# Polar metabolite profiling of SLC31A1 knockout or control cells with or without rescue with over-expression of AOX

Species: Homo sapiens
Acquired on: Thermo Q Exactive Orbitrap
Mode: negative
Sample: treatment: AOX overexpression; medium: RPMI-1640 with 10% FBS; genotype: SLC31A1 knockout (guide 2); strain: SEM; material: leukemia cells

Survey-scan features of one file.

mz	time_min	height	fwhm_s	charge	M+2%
254.991	9.25	3.8e5	8	-	-
153.019	9.25	2.9e5	25	-	-
223.046	9.25	2.1e5	4	-	-
174.779	9.25	2.1e5	10	-	-
327.034	9.25	1.8e5	9	-	-
319.048	9.25	1.8e5	18	-	-
242.176	9.25	1.6e5	4	-	-
232.946	9.25	1.2e5	4	-	-
329.052	9.25	1.1e5	4	-	-
297.026	9.25	9.8e4	3	-	-
411.078	9.25	9.5e4	44	-	-
353.010	9.25	8.8e4	15	-	-
348.047	9.25	8.8e4	6	-	-
412.108	9.25	8.7e4	6	-	-
293.052	9.28	5.3e5	29	-	-
122.025	9.28	3.5e5	260	-	-
175.075	9.28	2.5e5	7	-	-
523.074	9.28	1.9e5	17	-	-
233.031	9.28	1.4e5	12	-	-
277.144	9.28	1.2e5	6	-	-
283.067	9.28	1.1e5	4	-	-
325.067	9.28	1.1e5	10	-	-
406.070	9.28	8.4e4	15	-	-
213.982	9.30	4.8e5	53	-	-
259.046	9.30	3.7e5	25	-	-
171.030	9.30	2.3e5	55	-	-
112.004	9.30	2.2e5	6	-	-
166.014	9.30	2.0e5	12	-	-
183.030	9.30	2.0e5	13	-	-
411.105	9.30	1.9e5	34	-	-
126.020	9.30	1.8e5	53	-	-
479.085	9.30	1.4e5	7	-	-
497.077	9.30	1.3e5	6	-	-
476.072	9.30	1.3e5	6	-	-
226.036	9.30	1.2e5	4	-	-
515.088	9.30	1.1e5	10	-	-
592.122	9.30	1.1e5	4	-	-
519.100	9.30	9.6e4	4	-	-
257.030	9.30	8.7e4	7	-	-
175.050	9.33	5.6e5	4	-	-
361.023	9.33	4.2e5	19	-	-
98.967	9.33	4.1e5	85	-	-
138.002	9.33	3.8e5	27	-	-
104.035	9.33	3.5e5	12	-	-
322.050	9.33	2.6e5	21	-	-
273.025	9.33	2.4e5	12	-	-
278.999	9.33	2.2e5	24	-	-
121.041	9.33	1.7e5	10	-	-
307.989	9.33	1.6e5	4	-	-
450.093	9.33	1.1e5	10	-	-
241.035	9.33	1.0e5	6	-	-
278.003	9.33	9.5e4	4	-	-
401.056	9.33	9.1e4	4	-	-
571.053	9.33	9.1e4	9	-	-
459.059	9.33	9.0e4	4	-	-
337.090	9.33	8.6e4	3	-	-
445.101	9.33	8.1e4	4	-	-
419.065	9.33	7.7e4	6	-	-
377.045	9.33	7.6e4	13	-	-
395.969	9.35	1.4e6	3	-	-
396.962	9.35	7.6e5	4	1	-
257.982	9.35	7.4e5	3	-	-
571.000	9.35	3.3e5	3	-	-
381.049	9.35	1.9e5	3	-	-
451.091	9.35	1.7e5	7	-	-
262.057	9.35	1.4e5	10	-	-
259.986	9.35	1.4e5	6	-	-
427.051	9.35	1.3e5	4	1	-
175.090	9.35	7.8e5	15	-	-
74.025	9.35	5.7e5	18	-	-
199.025	9.35	2.9e5	21	-	-
193.008	9.35	2.4e5	156	-	-
317.033	9.35	2.4e5	5	-	-
363.058	9.35	2.3e5	18	1	-
505.063	9.35	2.2e5	12	-	-
535.027	9.35	1.5e5	21	-	-
593.119	9.35	1.2e5	33	-	-
140.983	9.35	1.2e5	7	-	-
382.063	9.35	1.0e5	7	-	-
428.952	9.35	9.3e4	15	-	-
473.095	9.35	9.1e4	4	-	-
317.089	9.35	8.9e4	4	-	-
313.058	9.35	8.0e4	4	-	-
521.116	9.35	7.8e4	4	-	-
419.093	9.35	6.9e4	4	-	-
324.066	9.38	4.0e5	31	-	-
139.023	9.38	3.1e5	145	-	-
309.047	9.38	3.0e5	40	-	-
344.061	9.38	2.3e5	9	-	-
273.073	9.38	2.1e5	9	-	-
120.999	9.38	1.7e5	27	-	-
294.084	9.38	1.1e5	6	-	-
279.073	9.38	1.1e5	21	-	-
322.079	9.38	1.0e5	4	-	-
609.117	9.38	7.0e4	25	-	-
152.060	9.40	9.8e5	10	-	-
102.056	9.40	8.8e5	12	-	-
218.031	9.40	8.8e5	45	-	-
168.028	9.40	3.1e5	10	-	-
390.081	9.40	2.7e5	7	-	-
321.083	9.40	2.5e5	34	-	-
102.020	9.40	1.5e5	21	-	-
110.991	9.40	1.2e5	21	-	-
236.050	9.40	1.2e5	4	-	-
488.074	9.40	9.6e4	27	-	-
230.986	9.40	8.1e4	4	-	-
408.116	9.40	7.7e4	4	-	-
402.050	9.40	7.1e4	9	-	-
490.074	9.40	6.8e4	33	-	-
336.066	9.42	3.1e5	14	-	-
214.049	9.43	1.1e6	12	-	-
174.965	9.43	8.5e5	9	-	-
426.956	9.43	8.5e5	17	1	-
175.037	9.43	5.8e5	6	-	-
175.001	9.43	4.7e5	10	-	-
175.050	9.43	4.0e5	4	-	-
437.083	9.43	4.0e5	14	-	-
229.036	9.43	3.0e5	12	-	-
203.020	9.43	3.0e5	18	-	-
147.043	9.43	2.1e5	9	-	-
208.986	9.43	2.1e5	13	-	-
279.061	9.43	2.1e5	30	-	-
159.030	9.43	2.1e5	12	-	-
170.009	9.43	1.9e5	16	-	-
451.094	9.43	1.7e5	4	-	-
227.961	9.43	1.6e5	21	-	-
355.052	9.43	1.4e5	6	-	-
226.036	9.43	1.3e5	4	-	-
112.004	9.43	1.2e5	10	-	-
84.009	9.43	9.1e4	9	-	-
288.918	9.43	8.8e4	4	-	-
382.966	9.43	8.2e4	4	-	-
273.006	9.43	7.4e4	4	-	-
275.014	9.43	7.0e4	4	-	-
365.084	9.45	9.0e4	9	-	-
114.020	9.45	2.0e5	21	-	-
160.025	9.45	2.0e5	18	-	-
149.046	9.45	1.6e5	36	-	-
154.004	9.45	1.3e5	7	-	-
426.097	9.45	9.9e4	7	-	-
350.074	9.45	8.5e4	7	-	-
261.073	9.47	3.0e5	10	-	-
690.175	9.47	8.5e4	7	-	-
130.051	9.48	3.7e5	33	-	-
283.265	9.48	2.3e5	27	-	-
130.015	9.48	2.3e5	40	-	-
401.017	9.48	1.9e5	14	1	-
116.983	9.48	1.7e5	13	-	-
185.969	9.48	1.3e5	12	-	-
438.087	9.48	1.1e5	10	-	-
87.045	9.48	1.0e5	13	-	-
310.079	9.48	9.2e4	4	-	-
229.959	9.48	9.0e4	18	-	-
465.092	9.48	8.7e4	10	-	-
154.995	9.48	8.3e4	6	-	-
436.082	9.49	1.6e6	15	-	-
534.123	9.49	8.6e5	9	1	6
358.092	9.49	2.5e5	9	-	-
329.113	9.49	2.0e5	9	-	-
201.041	9.50	3.9e5	19	-	-
205.036	9.50	3.3e5	15	-	-
477.070	9.50	2.8e5	13	-	-
227.202	9.50	1.4e5	12	-	-
123.056	9.50	1.4e5	10	-	-
86.025	9.50	1.1e5	25	-	-
362.042	9.50	1.1e5	4	-	-
241.036	9.50	1.0e5	4	-	-
381.983	9.50	1.0e5	15	-	-
88.040	9.50	9.0e4	13	-	-
303.053	9.50	8.6e4	9	-	-
293.176	9.50	8.5e4	18	-	-
505.143	9.50	8.4e4	7	-	-
230.986	9.50	8.4e4	10	-	-
569.135	9.50	7.1e4	4	-	-
80.965	9.52	1.2e6	246	-	-
175.017	9.52	1.1e6	9	-	-
218.036	9.52	2.9e5	13	-	-
225.065	9.52	2.8e5	9	-	-
152.012	9.52	2.8e5	15	-	-
200.998	9.52	2.4e5	51	-	-
175.044	9.52	1.7e5	12	-	-
167.035	9.52	1.6e5	22	-	-
220.033	9.52	1.4e5	9	-	-
161.046	9.52	1.3e5	19	-	-
129.031	9.52	1.1e5	6	-	-
329.052	9.52	9.9e4	4	-	-
259.057	9.52	8.4e4	7	-	-
157.051	9.52	7.7e4	10	-	-
338.074	9.52	7.6e4	37	-	-
258.062	9.52	7.5e4	6	-	-
255.015	9.52	7.1e4	6	-	-
168.043	9.55	1.2e6	15	-	-
78.959	9.55	8.4e5	15	-	-
550.118	9.55	8.1e5	9	1	6
122.985	9.55	4.1e5	15	-	-
242.080	9.55	2.7e5	10	-	-
175.090	9.55	2.4e5	7	-	-
228.064	9.55	2.0e5	6	-	-
115.040	9.55	1.9e5	46	-	-
118.030	9.55	1.1e5	16	-	-
153.946	9.55	9.0e4	9	-	-
226.049	9.55	8.5e4	4	-	-
330.096	9.55	7.4e4	7	-	-
172.958	9.55	6.9e4	6	-	-
528.125	9.55	6.8e4	10	-	-
137.041	9.57	8.8e5	10	-	-
132.030	9.57	7.4e5	13	-	-
374.086	9.57	7.0e5	13	1	8
135.056	9.57	4.0e5	50	-	-
72.993	9.57	3.0e5	21	-	-
76.012	9.57	2.9e5	12	-	-
393.068	9.57	2.5e5	20	-	-
154.028	9.57	2.4e5	16	-	-
733.187	9.57	1.9e5	7	-	-
118.999	9.57	1.8e5	18	-	-
155.035	9.57	1.7e5	10	-	-
118.051	9.57	1.6e5	15	-	-
283.067	9.57	1.5e5	15	-	-
280.036	9.57	1.5e5	9	-	-
387.068	9.57	1.1e5	20	-	-
439.111	9.57	8.7e4	18	-	-
286.051	9.57	7.2e4	7	-	-
335.043	9.59	3.9e5	18	-	-
246.063	9.59	7.6e4	18	-	-
319.031	9.60	1.2e6	15	1	-
307.065	9.60	9.3e5	12	-	-
686.126	9.60	6.5e5	10	1	-
76.970	9.60	4.6e5	127	-	-
433.080	9.60	2.7e5	15	-	-
95.962	9.60	2.6e5	13	-	-
247.094	9.60	2.1e5	9	-	-
96.977	9.60	2.1e5	140	-	-
197.977	9.60	1.8e5	9	-	-
109.041	9.60	1.6e5	18	-	-
213.002	9.60	1.6e5	16	-	-
862.160	9.60	1.5e5	9	-	-
469.085	9.60	1.5e5	18	-	-
187.025	9.60	1.5e5	12	-	-
289.057	9.60	1.4e5	45	-	-
432.082	9.60	1.3e5	25	-	-
568.130	9.60	1.2e5	21	-	-
749.185	9.60	1.2e5	6	-	-
125.002	9.60	1.2e5	27	-	-
334.047	9.60	1.1e5	7	-	-
168.013	9.60	1.0e5	12	-	-
77.013	9.60	1.0e5	7	-	-
101.061	9.60	1.0e5	10	-	-
179.046	9.60	9.8e4	12	-	-
154.047	9.60	9.7e4	19	-	-
300.050	9.60	9.7e4	15	-	-
241.218	9.60	8.8e4	6	-	-
198.061	9.60	8.0e4	7	-	-
408.060	9.60	6.8e4	10	-	-
689.129	9.62	7.7e4	10	-	-
268.076	9.62	6.8e4	10	-	-
566.115	9.62	3.5e5	20	1	-
331.049	9.62	2.7e5	12	-	-
136.040	9.62	2.6e5	361	-	-
154.003	9.62	1.9e5	37	-	-
189.041	9.62	1.8e5	24	-	-
135.986	9.62	1.3e5	10	-	-
197.057	9.62	1.1e5	6	-	-
170.010	9.62	1.0e5	6	-	-
179.056	9.62	9.4e4	10	-	-
185.082	9.62	9.4e4	6	-	-
125.995	9.62	9.1e4	9	-	-
260.071	9.62	8.2e4	6	-	-
193.062	9.62	7.5e4	6	-	-
270.039	9.62	6.8e4	6	-	-
433.083	9.64	1.8e5	16	-	-
251.024	9.65	3.5e5	11	-	-
108.004	9.65	2.2e5	46	-	-
166.015	9.65	1.9e5	253	-	-
174.964	9.65	1.9e5	9	-	-
191.029	9.65	1.6e5	7	-	-
257.030	9.65	9.3e4	15	-	-
166.055	9.65	9.0e4	53	-	-
330.052	9.65	7.2e4	10	-	-
291.084	9.67	6.9e5	13	1	-
267.072	9.67	6.9e5	16	-	-
495.080	9.67	3.1e5	18	1	8
431.077	9.67	3.0e5	19	-	-
189.052	9.67	2.7e5	46	-	-
475.067	9.67	2.2e5	18	-	-
353.073	9.67	1.8e5	13	-	-
353.054	9.67	1.4e5	13	-	-
405.086	9.67	1.4e5	12	-	-
546.099	9.67	1.3e5	9	-	-
405.029	9.67	1.3e5	28	-	-
525.037	9.67	1.3e5	15	-	-
84.009	9.67	1.2e5	13	-	-
394.072	9.67	9.6e4	16	-	-
312.086	9.67	9.0e4	10	-	-
153.946	9.67	8.9e4	9	-	-
100.988	9.67	8.4e4	6	-	-
513.091	9.67	8.2e4	24	-	-
297.083	9.67	7.7e4	25	-	-
197.913	9.67	7.7e4	12	-	-
494.083	9.67	7.1e4	21	-	-
249.062	9.69	5.5e5	21	-	-
193.036	9.70	1.1e6	16	-	-
274.057	9.70	4.1e5	7	-	-
359.063	9.70	3.5e5	18	1	-
221.030	9.70	2.9e5	14	-	-
191.010	9.70	2.8e5	12	-	-
337.078	9.70	2.3e5	13	-	-
487.095	9.70	2.2e5	17	1	-
96.009	9.70	1.6e5	93	-	-
354.074	9.70	1.3e5	6	-	-
112.004	9.70	1.2e5	10	-	-
123.056	9.70	1.0e5	7	-	-
190.949	9.70	9.9e4	6	-	-
290.100	9.70	8.8e4	27	-	-
142.051	9.70	8.7e4	15	-	-
395.084	9.72	3.2e5	16	-	-
377.054	9.72	8.1e4	15	-	-
467.084	9.72	7.0e4	12	-	-
71.014	9.72	9.4e5	7	-	-
381.046	9.72	9.1e5	15	1	-
147.023	9.72	2.3e5	16	-	-
129.014	9.72	1.7e5	6	-	-
675.074	9.72	1.5e5	10	1	-
127.040	9.72	9.3e4	13	-	-
94.030	9.72	7.5e4	7	-	-
363.034	9.74	1.3e6	13	-	-
219.051	9.75	7.8e5	15	-	-
166.044	9.75	2.6e5	25	-	-
276.045	9.75	1.8e5	25	-	-
208.047	9.75	1.6e5	21	-	-
156.001	9.75	1.3e5	30	-	-
511.074	9.75	1.3e5	18	-	-
116.983	9.75	1.1e5	9	-	-
175.087	9.75	9.8e4	18	-	-
194.039	9.75	9.6e4	9	-	-
421.043	9.75	8.5e4	9	-	-
382.082	9.75	7.7e4	7	-	-
129.024	9.77	2.7e5	10	-	-
116.035	9.77	1.8e5	150	-	-
229.012	9.77	1.5e5	9	-	-
143.072	9.77	1.3e5	71	-	-
598.038	9.77	1.2e5	8	-	-
336.105	9.77	7.1e4	10	-	-
584.125	9.79	3.0e5	16	1	-
364.038	9.79	1.3e5	12	-	-
429.090	9.79	7.7e4	9	-	-
402.061	9.80	1.2e6	16	-	-
149.034	9.80	4.5e5	22	-	-
127.999	9.80	4.4e5	46	-	-
217.036	9.80	3.8e5	28	-	-
529.085	9.80	1.6e5	22	-	-
157.087	9.80	1.4e5	27	-	-
801.120	9.80	1.3e5	6	-	-
523.074	9.80	1.3e5	20	-	-
248.078	9.80	1.2e5	9	-	-
413.058	9.80	1.0e5	15	-	-
433.062	9.80	9.7e4	15	-	-
439.054	9.80	9.5e4	10	-	-
446.075	9.80	9.2e4	12	-	-
312.937	9.80	8.7e4	4	-	-
250.065	9.80	6.7e4	4	-	-
381.543	9.82	8.4e4	13	-	-
78.959	9.82	5.2e5	16	-	-
228.052	9.82	4.9e5	15	-	-
853.060	9.82	3.8e5	12	-	-
423.040	9.82	2.6e5	15	-	-
441.050	9.82	2.2e5	15	1	-
466.003	9.82	2.1e5	15	-	-
329.052	9.82	1.3e5	17	-	-
423.115	9.82	1.2e5	17	-	-
361.040	9.82	1.1e5	21	-	-
609.090	9.82	9.7e4	12	-	-
530.100	9.82	8.7e4	16	-	-
583.118	9.82	8.0e4	7	-	-
241.218	9.82	7.8e4	4	-	-
317.051	9.82	6.8e4	12	-	-
640.031	9.84	1.6e5	12	-	-
658.037	9.84	1.0e5	12	1	-
515.056	9.84	9.5e4	12	-	-
123.999	9.85	1.5e6	9	-	-
245.972	9.85	1.4e6	12	1	4
71.014	9.85	1.1e6	9	-	-
428.058	9.85	9.7e5	15	1	6
390.037	9.85	9.0e5	12	-	-
425.004	9.85	6.1e5	9	-	-
443.014	9.85	4.5e5	13	1	-
100.040	9.85	4.1e5	155	-	-
73.029	9.85	3.9e5	25	-	-
347.041	9.85	3.2e5	15	1	-
365.054	9.85	3.2e5	9	-	-
403.063	9.85	2.9e5	16	-	-
78.957	9.85	2.6e5	15	-	-
174.013	9.85	1.9e5	16	-	-
602.135	9.85	1.7e5	16	-	-
249.025	9.85	1.3e5	15	-	-
448.005	9.85	1.3e5	7	-	-
617.033	9.85	1.3e5	6	-	-
160.025	9.85	1.2e5	6	-	-
578.961	9.85	1.1e5	15	-	-
465.069	9.85	1.1e5	7	-	-
461.025	9.85	1.1e5	13	-	-
